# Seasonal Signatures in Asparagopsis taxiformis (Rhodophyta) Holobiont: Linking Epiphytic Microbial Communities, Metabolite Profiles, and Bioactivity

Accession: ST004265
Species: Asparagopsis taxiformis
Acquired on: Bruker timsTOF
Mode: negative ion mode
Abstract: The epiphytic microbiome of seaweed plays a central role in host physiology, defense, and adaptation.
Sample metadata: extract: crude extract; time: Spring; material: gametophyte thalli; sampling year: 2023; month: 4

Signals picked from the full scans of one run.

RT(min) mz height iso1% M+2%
4.97 162.9017 1.2e3 - -
5.00 164.8996 1.2e3 - -
5.02 178.0512 1.6e3 - -
5.10 304.7873 2.6e3 - -
5.10 299.0453 1.7e3 - -
5.10 402.8343 1.4e3 - -
5.10 270.9434 1.2e3 - -
5.12 332.7193 1.6e3 - -
5.13 136.8778 1.3e3 - -
5.15 450.8240 2.0e3 - -
5.17 350.7353 3.1e3 - -
5.17 344.7410 2.9e3 - -
5.17 238.8855 1.8e3 - -
5.19 124.9248 2.3e3 - -
5.19 126.9225 1.8e3 - -
5.19 172.8434 1.3e3 - -
5.21 360.7452 2.0e3 - -
5.22 164.8997 1.3e3 - -
5.24 301.0530 1.8e3 - -
5.24 204.9714 1.3e3 - -
5.26 180.8274 3.1e3 - -
5.26 324.7684 2.3e3 - -
5.28 241.0759 1.4e3 - -
5.30 396.7242 2.1e3 - -
5.30 219.0703 2.0e3 - -
5.30 502.5791 1.9e3 - -
5.30 333.1465 1.7e3 - -
5.35 304.8764 1.8e3 - -
5.38 286.7946 3.0e3 - -
5.40 478.7459 2.3e3 - -
5.43 480.1756 3.0e3 - -
5.43 546.1144 2.8e3 - -
5.47 368.6782 1.6e3 - -
5.49 461.1161 2.8e3 - -
5.53 412.6688 2.2e3 - -
5.55 488.5993 3.0e3 - -
5.55 498.5889 2.8e3 - -
5.55 309.1718 2.4e3 - -
5.59 500.6846 2.2e3 - -
5.59 642.5098 2.0e3 - -
5.59 498.6868 1.6e3 - -
5.59 640.5115 1.4e3 - -
5.61 216.8336 2.3e3 - -
5.64 218.8314 1.2e3 - -
5.66 296.8952 2.5e3 - -
5.66 336.8667 1.7e3 - -
5.68 496.6320 2.8e3 - -
5.68 494.6338 2.2e3 - -
5.68 166.9577 2.1e3 - -
5.74 374.7120 1.5e3 - -
5.76 680.6292 3.0e3 - -
5.76 458.6570 2.7e3 - -
5.76 674.6347 2.7e3 - -
5.76 460.6547 2.4e3 - -
5.76 376.9076 1.5e3 - -
5.76 465.7042 1.3e3 - -
5.78 184.8232 3.0e3 - -
5.78 138.8755 1.8e3 - -
5.85 162.9605 2.9e3 - -
5.85 310.9357 1.5e3 - -
5.87 172.8434 1.9e3 - -
5.89 144.9757 2.2e3 - -
5.89 292.7650 1.5e3 - -
5.93 144.9652 1.5e3 - -
5.93 246.9307 1.5e3 - -
5.93 184.9683 1.5e3 - -
5.93 246.9431 1.4e3 - -
5.93 306.8979 1.1e3 - -
5.95 294.7629 1.3e3 - -
5.99 416.8430 2.3e3 - -
6.01 612.6010 2.2e3 - -
6.01 610.6030 2.0e3 - -
6.01 462.7997 1.9e3 - -
6.01 300.9076 1.4e3 - -
6.03 322.7715 2.0e3 - -
6.03 324.7688 2.0e3 - -
6.03 270.9434 1.8e3 - -
6.03 804.5262 1.5e3 - -
6.03 204.9714 1.5e3 - -
6.05 412.8170 2.0e3 - -
6.05 332.8906 1.8e3 - -
6.07 224.9603 2.8e3 - -
6.07 214.9314 2.8e3 - -
6.07 350.8713 2.6e3 - -
6.07 282.8978 2.0e3 - -
6.07 216.9286 1.7e3 - -
6.07 336.8851 1.6e3 - -
6.09 230.8117 2.0e3 - -
6.11 209.1553 3.1e3 - -
6.11 244.9065 2.4e3 - -
6.11 320.8713 2.1e3 - -
6.11 237.1168 2.1e3 - -
6.11 244.9234 2.0e3 - -
6.11 460.8027 1.4e3 - -
6.13 335.2239 2.9e3 - -
6.13 456.8357 1.5e3 - -
6.13 418.8089 1.5e3 - -
6.17 620.4899 2.6e3 - -
6.17 616.4937 1.9e3 - -
6.17 622.4884 1.6e3 - -
6.17 612.7980 1.3e3 - -
6.21 578.4979 3.0e3 - -
6.21 566.5106 2.8e3 - -
6.21 269.2131 2.1e3 - -
6.25 228.8137 2.2e3 - -
6.27 153.1287 2.9e3 - -
6.27 372.1191 2.7e3 - -
6.29 574.5828 2.5e3 - -
6.29 546.8267 1.4e3 - -
6.29 162.9016 1.3e3 - -
6.31 506.8338 2.4e3 - -
6.31 376.9077 1.5e3 - -
6.33 310.8785 2.6e3 - -
6.33 524.5493 2.3e3 - -
6.33 456.6408 2.0e3 - -
6.34 522.5524 2.1e3 - -
6.36 246.9431 1.3e3 - -
6.36 352.8645 1.3e3 - -
6.38 204.9714 1.3e3 - -
6.41 241.2181 2.0e3 - -
6.41 164.8995 1.2e3 - -
6.46 276.7999 2.7e3 - -
6.46 103.0038 1.7e3 - -
6.50 608.6018 2.9e3 - -
6.50 682.6395 2.6e3 - -
6.50 606.6047 2.5e3 - -
6.51 172.8432 1.8e3 - -
6.53 592.5806 2.1e3 - -
6.55 638.5278 2.7e3 - -
6.55 598.5736 2.7e3 - -
6.55 642.5235 2.3e3 - -
6.55 335.2238 1.4e3 - -
6.55 204.9709 1.3e3 - -
6.58 271.2289 2.4e3 - -
6.62 444.7128 2.7e3 - -
6.62 448.7080 2.5e3 - -
6.64 467.0907 3.0e3 - -
6.64 385.1669 2.7e3 - -
6.68 160.8435 2.3e3 - -
6.70 424.6686 2.9e3 - -
6.70 242.7505 2.8e3 - -
6.70 218.8314 1.3e3 - -
6.72 376.9080 1.4e3 - -
6.73 246.8989 1.4e3 - -
6.73 164.8994 1.3e3 - -
6.79 269.2130 2.2e3 - -
6.80 335.2239 1.9e3 - -
6.80 126.9363 1.3e3 - -
6.82 295.9111 2.9e3 - -
6.82 270.9429 1.6e3 - -
6.84 293.9144 2.7e3 - -
6.84 258.8447 1.6e3 - -
6.86 569.6235 1.7e3 - -
6.86 346.8878 1.5e3 - -
6.86 136.8780 1.3e3 - -
6.90 351.1620 2.4e3 - -
6.90 457.1265 2.0e3 - -
6.90 563.2703 1.5e3 - -
6.95 597.7919 2.7e3 - -
7.00 659.2713 2.7e3 - -
7.00 637.2884 2.6e3 - -
7.00 297.2440 1.6e3 - -
7.00 296.8955 1.1e3 - -
7.02 274.1818 2.1e3 - -
7.04 314.8801 2.7e3 - -
7.04 608.6563 2.6e3 - -
7.04 514.7233 2.6e3 - -
7.04 344.8298 2.4e3 - -
7.04 362.8426 2.4e3 - -
7.04 610.6539 1.8e3 - -
7.04 144.9651 1.4e3 - -
7.06 400.8169 2.8e3 - -
7.06 384.8037 2.7e3 - -
7.06 558.6721 2.4e3 - -
7.06 484.7377 2.0e3 - -
7.06 606.6590 1.9e3 - -
7.06 564.6651 1.8e3 - -
7.06 426.7567 1.7e3 - -
7.06 288.8892 1.7e3 - -
7.09 278.9035 1.6e3 - -
7.11 719.3100 2.8e3 - -
7.11 520.7382 2.4e3 - -
7.11 542.7453 1.5e3 - -
7.12 618.6751 2.8e3 - -
7.12 620.6727 2.7e3 - -
7.12 438.8142 2.2e3 - -
7.12 471.1420 1.8e3 - -
7.14 117.9289 2.3e3 - -
7.14 522.7361 1.7e3 - -
7.14 574.7263 1.6e3 - -
7.14 576.7236 1.3e3 - -
7.16 397.2274 2.3e3 - -
7.18 284.1569 2.8e3 - -
7.18 622.6129 1.9e3 - -
7.18 228.8138 1.6e3 - -
7.20 605.3555 3.0e3 - -
7.20 230.8115 1.5e3 - -
7.22 235.1346 1.6e3 - -
7.22 326.8837 1.3e3 - -
7.23 288.2271 2.9e3 - -
7.23 319.2313 1.9e3 - -
7.23 318.8743 1.7e3 - -
7.27 295.2281 1.3e3 - -
7.30 499.3205 1.7e3 - -
7.32 246.8988 1.3e3 - -
7.34 280.9004 1.5e3 - -
7.34 462.7157 1.5e3 - -
7.34 138.8756 1.3e3 - -
7.35 460.7180 2.5e3 - -
7.35 458.7197 2.0e3 - -
7.40 379.1936 2.0e3 - -
7.45 228.8137 1.2e3 - -
7.47 583.3168 2.8e3 - -
7.49 606.9992 2.4e3 - -
7.54 457.7419 1.7e3 - -
7.61 368.8228 1.7e3 - -
7.62 297.2443 2.8e3 - -
7.62 336.8401 1.6e3 - -
7.62 419.1523 1.4e3 - -
7.68 705.2376 1.9e3 - -
7.71 251.2023 2.5e3 - -
7.73 321.2112 2.7e3 - -
7.73 554.3477 2.7e3 - -
7.74 513.3359 2.4e3 - -
7.76 368.3179 2.2e3 - -
7.81 334.8434 2.6e3 - -
7.81 144.9651 1.3e3 - -
7.83 263.1658 2.9e3 - -
7.88 218.8316 3.1e3 - -
7.88 214.8355 2.6e3 - -
7.88 580.3633 2.6e3 - -
7.90 517.2865 2.6e3 - -
7.99 495.3252 2.6e3 - -
8.02 535.2874 2.8e3 - -
8.08 625.3209 1.6e3 - -
8.10 419.1520 1.6e3 - -
8.10 469.2396 1.5e3 - -
8.15 517.2866 1.5e3 - -
8.29 214.8355 1.2e3 - -
8.31 489.2694 1.5e3 - -
8.31 204.9138 1.3e3 - -
8.37 443.1425 2.0e3 - -
8.37 242.1771 1.9e3 - -
8.37 672.2939 1.5e3 - -
8.43 434.3093 2.8e3 - -
8.43 312.2921 1.5e3 - -
8.45 550.2991 1.9e3 - -
8.47 549.2970 2.9e3 - -
8.50 533.3021 1.8e3 - -
8.50 583.2849 1.2e3 - -
8.52 523.2731 2.2e3 - -
8.52 272.2320 2.1e3 - -
8.54 134.9734 1.5e3 - -
8.60 228.9322 1.5e3 - -
8.62 429.2482 3.0e3 - -
8.62 343.2682 2.1e3 - -
8.65 288.7790 1.5e3 - -
8.69 365.2194 1.3e3 - -
8.74 855.4948 2.8e3 57 -
8.74 144.9651 1.6e3 - -
8.76 470.2620 1.6e3 - -
8.83 341.2713 2.7e3 - -
8.83 397.2756 1.5e3 - -
8.85 368.3184 1.7e3 - -
8.85 414.3231 1.4e3 - -
8.87 172.9585 1.6e3 - -
8.87 236.1062 1.2e3 - -
8.89 938.4235 1.3e3 - -
8.90 468.2342 1.5e3 - -
8.90 297.2446 1.4e3 - -
8.95 590.4466 3.1e3 - -
8.99 663.5072 2.9e3 - -
8.99 935.4208 2.4e3 52 100
8.99 367.1631 1.5e3 - -
9.01 411.1700 1.6e3 - -
9.06 154.9477 1.9e3 - -
9.10 811.4676 1.7e3 - -
9.10 465.2250 1.2e3 - -
9.12 487.1929 1.7e3 - -
9.14 157.1237 2.9e3 - -
9.14 447.2393 2.0e3 - -
9.14 489.1908 1.8e3 - -
9.14 303.2342 1.2e3 - -
9.16 410.2672 2.4e3 - -
9.24 282.2082 2.1e3 - -
9.27 455.2719 2.9e3 - -
9.27 469.2880 2.7e3 - -
9.30 284.2607 3.0e3 - -
9.30 612.2731 2.7e3 - -
9.33 448.2449 1.7e3 - -
9.33 468.2487 1.4e3 - -
9.33 590.3400 1.2e3 - -
9.35 599.5456 2.4e3 - -
9.35 288.7791 2.1e3 - -
9.35 441.2639 1.9e3 - -
9.35 679.2781 1.7e3 - -
9.38 789.4840 2.9e3 - -
9.38 405.0376 2.0e3 - -
9.44 556.3021 2.5e3 - -
9.44 666.3042 1.6e3 - -
9.44 680.5521 1.4e3 - -
9.44 678.2793 1.3e3 - -
9.46 332.2975 2.7e3 - -
9.46 456.2717 1.6e3 - -
9.46 221.1553 1.5e3 - -
9.49 815.4999 2.7e3 - -
9.49 977.6437 2.1e3 - -
9.49 680.3197 2.0e3 - -
9.49 716.5865 1.4e3 - -
9.52 391.0222 2.3e3 - -
9.52 539.3268 1.2e3 - -
9.55 313.0793 2.0e3 - -
9.58 603.4317 2.1e3 - -
9.61 411.1707 1.8e3 - -
9.64 867.4696 2.3e3 - -
9.64 387.0987 1.7e3 - -
9.64 136.8920 1.6e3 - -
9.64 223.0292 1.6e3 - -
9.67 865.4707 1.6e3 - -
9.70 225.1500 2.4e3 - -
9.73 929.3485 1.5e3 - -
9.75 652.2888 2.3e3 - -
9.75 625.5603 2.3e3 - -
9.75 488.2583 2.2e3 - -
9.78 612.2729 2.0e3 - -
9.78 734.3103 2.0e3 - -
9.78 648.2504 1.7e3 - -
9.78 678.4513 1.1e3 - -
9.81 369.3016 2.6e3 - -
9.84 929.3615 2.0e3 - -
9.87 739.6293 2.2e3 - -
9.87 482.9694 2.2e3 - -
9.89 118.9185 2.5e3 - -
9.89 479.3745 2.4e3 - -
9.89 704.5906 1.3e3 - -
9.91 555.2683 2.4e3 - -
9.91 815.5463 2.1e3 - -
9.99 841.5969 1.2e3 - -
10.04 692.2650 2.2e3 - -
10.04 648.2504 1.6e3 - -
10.10 405.0378 1.5e3 - -
10.10 287.2241 1.4e3 - -
10.10 720.3212 1.2e3 - -
10.13 391.0221 2.4e3 - -
10.13 702.3045 2.0e3 - -
10.16 767.5318 2.3e3 - -
10.16 678.2800 1.4e3 - -
10.19 640.3039 2.2e3 - -
10.19 476.2775 1.3e3 - -
10.22 538.4499 2.8e3 - -
10.24 395.3905 1.8e3 - -
10.27 239.0610 2.2e3 - -
10.27 228.8335 1.8e3 - -
10.30 585.2254 2.3e3 - -
10.30 481.3036 1.8e3 - -
10.30 236.1062 1.7e3 - -
10.33 392.3127 1.9e3 - -
10.36 359.0160 1.8e3 - -
10.36 734.3099 1.8e3 - -
10.36 130.9447 1.7e3 - -
10.39 332.2904 1.3e3 - -
10.45 282.2526 1.5e3 - -
10.48 626.5092 1.5e3 - -
10.51 853.5297 2.0e3 - -
10.54 294.1799 1.3e3 - -
10.57 144.9652 2.3e3 - -
10.57 671.4927 2.0e3 - -
10.57 788.5626 1.5e3 - -
10.57 819.3131 1.5e3 - -
10.57 637.4706 1.2e3 - -
10.60 214.8355 2.9e3 - -
10.60 611.4909 2.3e3 - -
10.60 196.9110 1.9e3 - -
10.60 529.4637 1.8e3 - -
10.60 367.2629 1.2e3 - -
10.63 564.4650 2.6e3 - -
10.63 669.4116 1.9e3 - -
10.63 129.0560 1.8e3 - -
10.63 665.5374 1.4e3 - -
10.63 851.5512 1.4e3 - -
10.63 624.4584 1.1e3 - -
10.66 815.5473 2.6e3 52 -
10.66 779.5729 1.8e3 - -
10.66 511.2612 1.4e3 - -
10.69 287.2239 2.0e3 - -
10.69 100.9338 1.9e3 - -
10.69 629.4929 1.5e3 - -
10.69 523.3393 1.3e3 - -
10.69 640.3022 1.2e3 - -
10.73 695.4291 2.9e3 - -
10.73 807.5259 2.8e3 - -
10.73 553.3129 2.7e3 - -
10.73 631.2905 2.3e3 - -
10.73 536.3836 2.2e3 - -
10.73 320.9991 2.0e3 - -
10.73 682.5514 1.8e3 - -
10.73 724.5017 1.5e3 - -
10.73 680.3195 1.4e3 - -
10.73 586.3626 1.4e3 - -
10.73 867.5456 1.4e3 - -
